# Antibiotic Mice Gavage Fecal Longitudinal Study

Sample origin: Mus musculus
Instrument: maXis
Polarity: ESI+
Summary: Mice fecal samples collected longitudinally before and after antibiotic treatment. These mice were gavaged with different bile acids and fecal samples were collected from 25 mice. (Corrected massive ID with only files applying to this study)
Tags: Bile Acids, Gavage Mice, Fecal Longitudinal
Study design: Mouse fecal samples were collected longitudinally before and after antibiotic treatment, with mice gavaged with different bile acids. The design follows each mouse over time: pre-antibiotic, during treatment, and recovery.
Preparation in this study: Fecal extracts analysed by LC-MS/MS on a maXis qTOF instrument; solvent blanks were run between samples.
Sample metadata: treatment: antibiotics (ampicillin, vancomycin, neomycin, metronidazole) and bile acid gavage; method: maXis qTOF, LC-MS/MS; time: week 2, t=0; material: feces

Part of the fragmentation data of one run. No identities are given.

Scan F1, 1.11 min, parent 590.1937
349.108 232
348.102 926
348.036 45
173.074 75
172.071 999
159.030 58
141.014 79
128.041 121
126.077 129
102.057 43

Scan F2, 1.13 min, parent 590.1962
349.105 74
348.103 662
173.071 133
172.072 999
159.025 47
141.017 88
128.045 66
126.078 124

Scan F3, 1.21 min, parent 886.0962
643.999 152
581.137 85
528.195 67
306.099 77
267.074 84
266.086 106
266.058 64
265.080 999
219.130 87
138.053 74

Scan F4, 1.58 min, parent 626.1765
624.029 157
623.035 999
622.040 132
559.045 66
541.006 287
455.992 78
350.180 72
284.100 80
205.083 92
188.072 181

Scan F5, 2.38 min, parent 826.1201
623.027 147
622.033 999
292.106 43
274.094 42
206.099 48
205.095 212
204.086 83
189.075 66
188.071 644
168.066 49

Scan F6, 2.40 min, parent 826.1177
623.046 99
622.032 999
274.090 43
206.099 44
205.097 224
204.089 47
189.074 80
188.070 621

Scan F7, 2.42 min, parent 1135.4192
658.255 140
657.246 544
367.140 250
366.141 831
293.099 144
292.103 985
275.098 179
274.093 999
205.094 210
204.089 468

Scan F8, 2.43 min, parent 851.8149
366.136 666
292.102 717
275.095 122
274.093 999
256.082 113
229.152 278
204.087 629
168.069 177
167.031 209
138.058 317

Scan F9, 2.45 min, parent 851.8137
528.194 140
367.137 160
366.139 833
292.103 615
275.093 249
274.093 999
229.156 333
215.056 154
204.088 530
186.075 157

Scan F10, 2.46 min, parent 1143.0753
1077.427 96
658.227 103
657.241 480
454.158 110
367.144 134
366.137 687
325.126 97
292.100 999
274.093 783
204.089 372

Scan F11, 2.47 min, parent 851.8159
657.226 97
528.194 75
367.140 112
366.138 516
292.102 435
275.095 75
274.093 999
229.156 133
204.086 471
138.054 88

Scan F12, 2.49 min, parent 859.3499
705.350 231
704.351 557
690.250 97
528.199 147
366.139 523
325.111 116
204.087 999
173.092 197
168.063 100
163.060 477

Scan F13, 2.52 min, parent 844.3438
705.354 183
704.343 447
366.141 398
325.112 179
274.140 134
204.087 999
174.100 125
173.091 195
168.064 155
163.060 640

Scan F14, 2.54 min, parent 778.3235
705.348 150
704.346 376
532.257 145
501.267 79
366.140 256
274.139 95
204.086 999
173.091 256
168.064 139
163.060 400

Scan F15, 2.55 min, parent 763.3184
704.351 310
532.260 120
501.268 112
366.140 123
324.139 105
274.143 95
205.090 118
204.086 999
173.092 210
163.060 328

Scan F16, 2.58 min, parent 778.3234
704.338 495
532.256 205
368.129 230
366.137 378
324.138 344
204.086 999
186.072 167
173.094 350
163.060 532
145.050 227

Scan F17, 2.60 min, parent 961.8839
677.181 74
369.131 250
368.127 999
367.150 89
366.142 185
326.138 97
325.130 93
324.137 448
307.116 69
204.085 267

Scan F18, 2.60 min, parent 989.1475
369.129 97
368.129 402
326.145 41
325.140 202
324.138 999
308.115 67
307.111 188
279.117 47
209.091 55
175.089 45

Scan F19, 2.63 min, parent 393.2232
309.181 201
307.166 146
231.143 253
230.138 999
216.123 743
212.129 299
198.114 358
180.102 190
164.103 243
150.091 372

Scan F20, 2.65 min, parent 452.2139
240.100 99
217.091 92
215.120 99
214.128 148
213.125 999
193.098 128
136.072 129
129.067 206
116.070 143
84.041 102

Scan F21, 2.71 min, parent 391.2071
355.183 93
309.183 145
307.165 97
231.139 96
230.138 999
216.125 100
212.129 141
150.093 113
144.081 75
116.072 126

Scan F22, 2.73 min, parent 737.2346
368.130 350
325.141 225
324.139 999
308.118 126
307.112 410
279.115 95
189.069 96
175.086 199
174.059 87
106.064 106

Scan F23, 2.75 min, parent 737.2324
368.127 284
325.142 194
324.139 999
307.112 374
209.091 116
208.056 109
175.088 312
174.055 123
151.085 157
106.064 103

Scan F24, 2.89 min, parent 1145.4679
1145.466 153
821.360 280
660.305 184
659.311 317
498.259 360
497.257 999
479.254 107
366.137 104
233.151 340
204.084 123

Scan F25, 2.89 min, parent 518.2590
310.176 624
254.143 145
214.125 448
213.122 999
209.093 977
195.113 211
184.072 219
181.095 708
146.059 168
116.071 173

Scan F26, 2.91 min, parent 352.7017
276.166 107
221.118 139
220.118 999
215.139 125
202.111 125
175.118 217
159.112 327
146.060 316
136.062 963
114.088 79

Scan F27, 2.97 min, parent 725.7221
145.103 113
144.101 999
126.089 58
118.085 141
100.112 100
100.076 477
83.050 42

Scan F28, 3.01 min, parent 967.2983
726.227 115
725.227 85
489.163 60
479.223 67
366.142 63
204.088 131
144.103 999
118.089 193
103.045 63
83.049 73

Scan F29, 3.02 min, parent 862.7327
209.075 65
186.071 42
145.103 58
144.102 999
118.087 159
101.077 53
100.076 179

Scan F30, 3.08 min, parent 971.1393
623.031 129
622.029 999
351.120 146
350.116 719
333.092 58
192.047 235
191.078 54
174.054 161
160.042 186
106.065 257

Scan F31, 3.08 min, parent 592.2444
350.118 203
333.093 107
228.123 129
211.073 152
192.048 644
182.118 95
174.055 532
164.051 177
160.042 541
106.065 999

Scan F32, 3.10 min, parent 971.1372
623.031 105
622.029 999
471.134 50
351.121 129
350.117 745
333.092 53
192.047 184
174.055 196
160.043 184
106.065 233

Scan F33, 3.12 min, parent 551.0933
333.089 689
312.103 596
295.074 227
277.064 287
267.078 244
259.072 243
249.072 244
191.082 699
160.043 397
106.065 999

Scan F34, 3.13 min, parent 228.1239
184.095 126
183.091 999
182.084 70
156.077 48
142.070 55
115.053 412
95.062 49
91.056 61

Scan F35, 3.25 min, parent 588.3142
311.169 233
310.175 721
279.144 248
214.131 225
213.123 999
177.056 156
166.060 534
146.065 164
126.056 247
110.074 161

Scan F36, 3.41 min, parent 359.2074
272.163 112
255.145 154
247.144 304
230.120 133
201.141 92
191.119 136
175.121 103
141.101 76
120.080 999
116.071 134

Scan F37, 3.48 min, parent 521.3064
473.284 212
385.735 211
197.129 371
185.130 999
185.104 240
177.054 281
175.119 276
169.135 438
157.133 742
157.098 456

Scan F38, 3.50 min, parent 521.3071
473.276 163
360.196 258
272.160 260
197.130 291
185.129 999
185.091 295
177.055 207
169.136 368
157.134 352
157.098 279

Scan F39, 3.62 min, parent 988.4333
640.323 377
639.319 999
622.318 245
621.310 753
585.291 469
555.288 276
470.230 211
350.117 177
263.137 235
160.045 320

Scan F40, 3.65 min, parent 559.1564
208.058 187
190.049 282
177.054 58
163.058 72
162.055 999
146.058 51

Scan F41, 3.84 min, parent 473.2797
230.156 137
229.152 999
217.134 226
215.135 74
187.144 233
183.149 92
177.054 271
172.115 267
120.079 108
116.071 108

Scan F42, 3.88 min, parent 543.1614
211.144 96
192.065 122
190.047 113
177.057 115
174.054 253
162.050 95
147.057 120
147.044 104
146.060 999
120.079 182

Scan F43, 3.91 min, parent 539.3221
539.323 999
393.283 105
319.201 116
215.140 95
196.144 118
192.063 103
174.052 124
151.075 91
146.062 97
86.099 90

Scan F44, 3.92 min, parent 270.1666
191.070 453
165.091 104
163.072 84
155.117 144
150.064 186
148.048 184
147.044 999
119.048 312
112.111 294
91.056 204

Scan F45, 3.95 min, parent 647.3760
273.158 999
263.139 152
247.129 330
246.170 144
245.165 765
229.157 243
217.169 149
177.055 270
165.087 186
116.070 220

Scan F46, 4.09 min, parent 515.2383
321.168 99
271.064 241
206.111 83
205.078 88
178.058 166
177.053 999
162.054 156
145.027 334
126.020 116
117.034 98

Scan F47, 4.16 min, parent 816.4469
588.301 103
507.113 209
425.270 187
332.086 191
331.083 999
293.111 131
245.078 92
229.154 549
207.065 115
177.055 743

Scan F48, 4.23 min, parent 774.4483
516.295 146
499.286 91
498.286 279
482.279 129
481.284 345
480.278 999
463.276 82
462.270 134
337.253 48
126.020 63

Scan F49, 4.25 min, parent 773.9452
499.286 103
498.288 261
482.264 94
481.288 267
480.276 999
463.275 91
462.267 283
207.066 55
177.054 63
126.021 124

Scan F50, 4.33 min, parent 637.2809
463.272 73
462.270 206
461.222 84
337.257 75
295.164 81
208.064 72
191.107 83
177.054 999
175.044 110
145.028 176

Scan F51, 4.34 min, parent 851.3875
442.206 187
441.201 632
412.198 168
411.191 600
291.135 125
266.156 147
265.154 992
235.145 354
178.058 126
177.054 999

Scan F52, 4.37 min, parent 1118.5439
597.274 48
443.205 78
442.203 289
441.205 999
352.107 90
316.087 57
291.141 100
265.158 136
207.046 59
177.047 55

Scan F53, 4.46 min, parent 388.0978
229.055 315
228.046 999
185.073 78
182.059 77
173.130 84
148.044 113
147.045 473
144.081 265
119.047 73
84.079 99

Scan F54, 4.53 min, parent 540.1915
502.259 183
485.252 112
484.250 283
413.267 253
395.257 175
359.238 119
337.256 118
177.058 100
149.997 107
148.003 999

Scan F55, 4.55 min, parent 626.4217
624.029 212
623.031 999
540.999 112
337.257 96
323.087 106
227.176 106
220.100 128
201.052 112
185.129 94
121.064 81

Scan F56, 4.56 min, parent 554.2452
554.242 999
536.245 100
384.216 106
337.261 142
249.162 101
213.133 82
186.092 74
177.055 157
175.114 96
147.077 74

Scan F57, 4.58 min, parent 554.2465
554.244 999
295.192 77
267.176 100
235.140 77
184.075 129
177.050 83
175.154 77
147.122 105
141.096 77
109.098 80

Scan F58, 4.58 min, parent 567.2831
565.349 118
277.164 154
262.133 187
261.123 999
197.107 264
192.068 161
177.130 127
177.055 240
162.054 161
147.044 122

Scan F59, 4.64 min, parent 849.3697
615.232 252
585.223 410
440.194 165
439.186 710
413.272 164
411.196 247
326.234 139
323.091 443
177.056 999
147.044 342

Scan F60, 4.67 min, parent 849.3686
720.381 236
615.234 423
585.223 309
440.195 278
439.187 887
413.274 866
245.186 255
177.054 999
169.096 263
147.044 407

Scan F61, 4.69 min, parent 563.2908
253.161 95
225.159 248
209.124 166
181.128 166
178.059 162
177.054 999
167.066 98
145.027 126
120.083 123
116.069 152

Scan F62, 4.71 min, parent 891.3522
579.188 186
439.187 139
415.140 139
387.137 136
382.129 130
291.133 618
208.063 120
207.060 235
178.058 141
177.053 999

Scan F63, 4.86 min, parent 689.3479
480.271 185
463.283 126
462.266 207
355.259 126
337.253 172
192.067 999
184.076 140
174.055 498
146.061 594
126.024 219

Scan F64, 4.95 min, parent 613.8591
440.192 67
439.186 402
345.224 66
316.113 394
245.075 163
232.140 102
217.079 83
178.058 171
177.055 999
147.044 87

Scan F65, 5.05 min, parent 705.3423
463.268 285
462.264 999
338.257 148
337.250 457
227.134 181
208.057 391
173.129 161
162.055 154
160.039 194
126.022 149

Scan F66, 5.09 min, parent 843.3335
437.128 88
367.115 145
353.102 88
335.092 208
291.131 237
265.156 92
246.128 97
209.080 94
191.069 138
177.055 999

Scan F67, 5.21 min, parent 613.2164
437.178 163
420.144 192
257.100 114
246.116 107
207.064 101
178.056 263
177.055 999
160.044 103
159.115 135
145.028 250

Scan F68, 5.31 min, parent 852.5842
380.299 196
379.297 999
365.315 53
362.288 126
361.287 499

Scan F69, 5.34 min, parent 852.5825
381.309 49
380.299 375
379.296 999
365.316 63
362.289 162
361.285 559

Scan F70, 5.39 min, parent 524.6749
506.325 70
345.200 68
334.099 74
333.093 246
217.065 81
208.108 87
162.038 97
160.043 999
122.027 81
106.065 141

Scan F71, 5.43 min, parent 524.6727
334.097 87
333.092 403
259.070 162
217.063 128
208.106 104
201.063 72
161.044 84
160.042 999
114.036 155
106.065 234

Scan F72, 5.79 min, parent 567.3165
339.167 101
311.176 74
227.090 106
226.084 999
199.092 78
198.091 489
191.104 72
151.076 200
116.071 61

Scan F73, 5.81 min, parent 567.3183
339.178 76
229.154 99
227.092 111
226.086 999
199.098 102
198.090 851
191.112 70
167.074 68
151.077 129
116.072 110

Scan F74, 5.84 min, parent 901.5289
835.506 99
590.304 290
589.300 999
567.329 119
527.219 130
453.269 109
452.250 98
247.105 97
211.149 98
209.082 106

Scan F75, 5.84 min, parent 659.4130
659.415 999
657.391 84
485.357 93
481.331 155
217.037 89
184.071 110
165.092 151
126.028 90
116.069 112
108.088 79

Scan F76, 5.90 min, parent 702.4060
587.349 66
474.258 127
334.182 178
333.182 999
315.168 40
287.178 100
229.154 41
116.070 64

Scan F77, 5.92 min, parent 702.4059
474.260 69
446.266 46
334.183 148
333.179 999
287.174 102

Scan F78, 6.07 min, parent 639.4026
467.318 161
465.293 72
205.123 149
191.107 89
179.106 86
175.074 74
165.091 999
151.075 273
141.022 64
109.100 83

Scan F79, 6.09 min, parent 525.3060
297.163 66
273.227 40
270.168 105
269.167 362
235.100 55
185.082 120
184.075 999
152.112 42
151.076 45
116.073 63

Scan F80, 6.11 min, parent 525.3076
297.161 139
270.164 117
269.165 447
185.079 177
184.075 999
171.113 78
160.048 96
120.068 56
116.070 75
95.087 56

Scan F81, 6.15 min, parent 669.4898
669.499 999
667.471 29
622.043 41
495.329 35
477.331 28
459.294 31
233.198 29
191.150 36
165.091 74
97.067 30

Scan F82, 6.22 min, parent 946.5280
831.465 634
716.395 485
577.306 662
569.332 519
541.338 434
525.304 499
462.239 722
412.224 448
263.139 999
229.157 434

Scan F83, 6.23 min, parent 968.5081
968.512 999
924.490 110
511.234 54
395.251 49
313.276 65
239.250 57
181.124 68
177.056 88
133.062 117
86.094 56

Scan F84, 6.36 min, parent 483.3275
308.293 118
299.258 41
185.078 65
184.073 999
125.001 80
104.106 145
86.098 50

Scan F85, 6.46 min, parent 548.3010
546.347 85
545.342 137
520.341 342
502.334 67
301.145 67
185.071 73
184.074 999
123.113 65
105.107 108
104.108 489

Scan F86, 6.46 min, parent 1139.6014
543.319 87
542.324 193
522.349 40
521.336 243
520.339 999
104.105 42

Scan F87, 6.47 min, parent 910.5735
543.326 225
542.320 999
542.252 44
520.348 81
484.256 53
483.252 206
184.067 71
104.108 215

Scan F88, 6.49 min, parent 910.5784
543.327 212
542.318 999
542.246 77
521.342 148
520.318 118
520.291 124
483.246 116
421.255 77
184.068 75
104.108 247

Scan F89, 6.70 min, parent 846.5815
519.323 240
518.321 999
460.253 51
459.245 228
104.107 369

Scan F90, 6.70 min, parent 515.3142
460.253 58
459.247 999
313.274 82
146.983 105
104.107 551

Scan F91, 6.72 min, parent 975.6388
518.325 59
497.340 288
496.339 999
184.073 169
104.107 108

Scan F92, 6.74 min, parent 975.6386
518.320 116
497.353 183
496.340 999
478.340 52
393.260 57
184.072 105
104.108 132

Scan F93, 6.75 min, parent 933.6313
497.341 261
496.336 999
184.072 149

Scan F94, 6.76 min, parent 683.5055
683.503 999
681.508 14
622.052 16
622.013 15
276.169 15
271.240 12
258.135 18
203.108 17
196.136 21
109.102 15

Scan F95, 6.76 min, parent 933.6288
498.346 75
497.343 259
496.342 999
438.298 86
184.075 121
104.106 100

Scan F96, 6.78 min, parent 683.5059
683.507 999
681.484 20
681.384 13
622.027 12
393.260 12
388.236 10
195.141 11
186.148 11
175.140 14
86.095 10

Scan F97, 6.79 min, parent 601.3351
423.317 92
342.304 320
341.302 999
261.038 99
199.023 111
165.094 85
155.011 131
135.117 85
98.986 170
95.084 81

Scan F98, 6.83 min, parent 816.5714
546.353 43
545.341 280
544.337 999
486.268 123
485.263 331
184.074 56
104.108 346

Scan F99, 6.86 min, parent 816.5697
545.338 366
544.336 999
522.353 87
519.310 100
518.320 196
486.261 105
485.260 570
459.252 158
184.073 123
104.106 804

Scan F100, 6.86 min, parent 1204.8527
644.251 46
546.339 95
545.339 464
544.336 999
522.354 121

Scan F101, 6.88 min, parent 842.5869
546.336 43
545.340 293
544.333 999
486.269 98
485.263 377
104.107 412

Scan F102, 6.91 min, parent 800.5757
503.335 237
502.329 999
502.244 52
445.263 69
444.248 87
443.253 329
443.156 42
104.107 216

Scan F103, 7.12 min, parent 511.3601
495.395 45
332.153 45
328.286 46
217.105 49
184.074 999
163.158 45
159.118 61
124.999 133
119.046 49
104.107 329

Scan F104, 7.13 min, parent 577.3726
277.077 119
233.082 90
203.070 236
191.107 184
177.090 535
163.075 129
161.060 398
141.022 161
138.062 117
137.060 999

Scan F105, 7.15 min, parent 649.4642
649.465 999
471.350 57
469.330 59
380.235 51
338.241 59
337.207 73
335.211 54
275.144 55
180.113 51
95.086 97

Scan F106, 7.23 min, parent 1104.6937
504.313 61
483.323 259
482.326 999
464.320 113
342.315 46
341.303 217
216.061 41

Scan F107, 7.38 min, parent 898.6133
548.357 47
547.355 241
546.350 999
488.285 45
487.277 114
104.107 141

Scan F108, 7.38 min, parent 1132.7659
547.364 43
546.359 156
525.371 133
524.372 999
184.075 47
104.106 42

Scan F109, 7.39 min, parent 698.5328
554.420 43
376.246 91
375.250 296
349.230 51
348.222 44
347.275 312
347.218 294
346.271 999

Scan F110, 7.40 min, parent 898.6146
547.360 256
546.353 999
487.281 170
104.107 214

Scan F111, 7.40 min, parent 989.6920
546.354 83
525.372 386
524.369 999
466.316 46
184.072 129

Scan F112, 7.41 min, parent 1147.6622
548.365 87
546.358 263
526.380 54
525.378 218
524.371 999
184.078 85
104.108 92

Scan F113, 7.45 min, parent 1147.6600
546.352 102
526.387 81
525.370 310
524.370 999
184.071 63
104.104 43

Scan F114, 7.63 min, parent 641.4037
469.359 119
465.371 144
333.241 69
305.242 95
200.158 83
173.115 77
166.087 81
165.090 999
139.111 77
106.072 72

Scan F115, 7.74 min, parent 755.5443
403.280 59
402.275 229
401.267 999
377.265 178
184.076 92

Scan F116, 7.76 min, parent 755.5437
403.274 55
402.271 279
401.263 999
378.267 50
377.267 206
184.074 96

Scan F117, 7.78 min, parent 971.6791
618.403 329
617.401 631
565.354 49
459.383 70
441.337 49
378.269 166
377.265 341
229.150 64
199.021 999
104.115 51

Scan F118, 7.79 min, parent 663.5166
661.464 161
661.398 82
519.299 66
378.265 259
377.266 999
309.239 149
307.226 163
179.153 61
137.139 62
127.065 65
